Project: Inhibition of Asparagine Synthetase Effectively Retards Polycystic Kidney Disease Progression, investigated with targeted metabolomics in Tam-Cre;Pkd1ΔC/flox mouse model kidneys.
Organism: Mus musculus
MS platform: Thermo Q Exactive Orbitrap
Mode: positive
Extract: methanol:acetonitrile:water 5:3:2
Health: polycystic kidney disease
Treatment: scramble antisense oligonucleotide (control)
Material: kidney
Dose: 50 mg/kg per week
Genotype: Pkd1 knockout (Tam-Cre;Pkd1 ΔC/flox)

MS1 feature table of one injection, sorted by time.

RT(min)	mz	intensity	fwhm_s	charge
3.89	329.918	2.0e5	5	-
3.89	83.038	1.6e5	2	-
3.89	227.944	1.5e5	3	-
3.89	121.065	1.4e5	6	-
3.90	320.883	4.7e5	3	-
3.90	127.979	3.7e5	6	-
3.90	149.940	3.0e5	2	-
3.90	108.518	2.7e5	5	-
3.90	133.927	2.5e5	2	-
3.90	270.106	2.4e5	3	-
3.90	203.971	2.0e5	3	-
3.90	197.980	1.2e5	2	-
3.90	201.976	4.3e5	3	-
3.90	206.021	2.8e5	3	-
3.90	100.932	2.6e5	8	-
3.90	119.536	1.8e5	5	-
3.90	173.985	1.5e5	8	-
3.90	121.966	1.5e5	4	-
3.91	138.995	1.3e6	12	-
3.91	199.975	1.1e6	3	-
3.91	241.884	9.1e5	2	-
3.91	149.988	8.3e5	1	-
3.91	137.988	6.3e5	12	-
3.91	97.969	4.2e5	5	-
3.91	280.916	3.9e5	2	-
3.91	299.913	3.3e5	4	-
3.91	113.029	3.2e5	4	-
3.91	316.891	2.1e5	4	-
3.91	115.527	2.1e5	4	-
3.91	67.996	2.0e5	3	-
3.91	420.788	1.5e5	2	-
3.91	78.500	1.4e5	3	-
3.91	332.886	1.2e5	2	-
3.91	139.963	1.5e6	9	-
3.91	98.016	6.0e5	4	-
3.91	259.894	5.3e5	3	-
3.91	213.946	5.2e5	7	-
3.91	129.536	4.3e5	5	-
3.91	183.982	4.2e5	8	-
3.91	203.081	3.9e5	11	-
3.91	155.987	3.4e5	3	-
3.91	878.651	3.1e5	2	-
3.91	301.887	2.3e5	3	-
3.91	122.964	2.2e5	9	-
3.91	160.970	2.2e5	1	-
3.91	285.400	2.1e5	2	-
3.91	303.884	2.1e5	3	-
3.91	158.972	1.9e5	5	-
3.91	158.949	1.5e5	2	-
3.92	105.520	1.5e6	4	-
3.92	114.967	8.0e5	4	-
3.92	107.518	3.9e5	8	-
3.92	139.041	3.7e5	6	-
3.92	283.910	3.2e5	4	-
3.92	77.001	2.7e5	4	-
3.92	878.952	2.0e5	3	-
3.92	133.032	2.0e5	3	-
3.92	92.014	1.5e5	2	-
3.92	160.984	1.0e5	2	-
3.92	87.004	1.2e6	9	-
3.92	879.053	1.5e5	2	-
3.92	89.003	1.5e5	4	-
3.92	200.000	8.7e5	8	-
3.92	107.020	8.3e5	2	-
3.92	119.523	6.5e5	8	-
3.92	99.010	5.8e5	2	-
3.92	108.015	5.8e5	8	-
3.92	161.494	5.4e5	5	-
3.92	169.006	3.8e5	9	-
3.92	129.979	2.8e5	9	-
3.92	199.949	2.3e5	5	-
3.92	130.979	1.8e5	8	-
3.92	152.489	1.8e5	4	-
3.92	234.459	1.8e5	7	-
3.92	273.892	1.4e5	2	-
3.93	798.865	2.9e5	2	-
3.93	288.889	2.2e5	7	-
3.93	149.988	1.0e6	2	-
3.93	90.005	8.9e5	8	-
3.93	119.029	8.0e5	7	-
3.93	246.862	3.5e5	5	-
3.93	799.048	3.3e5	2	-
3.93	111.530	2.8e5	10	-
3.93	132.975	1.9e5	8	-
3.93	330.163	1.4e5	4	-
3.94	155.991	1.2e6	9	-
3.94	114.964	9.4e5	9	-
3.94	172.006	8.8e5	8	-
3.94	117.028	6.6e5	3	-
3.94	142.959	5.1e5	6	-
3.94	157.974	4.4e5	8	-
3.94	113.029	4.2e5	2	-
3.94	160.006	3.8e5	8	-
3.94	188.000	3.5e5	8	-
3.94	271.917	3.2e5	5	-
3.94	300.920	2.8e5	6	-
3.94	160.964	2.4e5	6	-
3.94	345.931	2.1e5	3	-
3.94	115.979	1.9e5	7	-
3.94	143.963	1.8e5	4	-
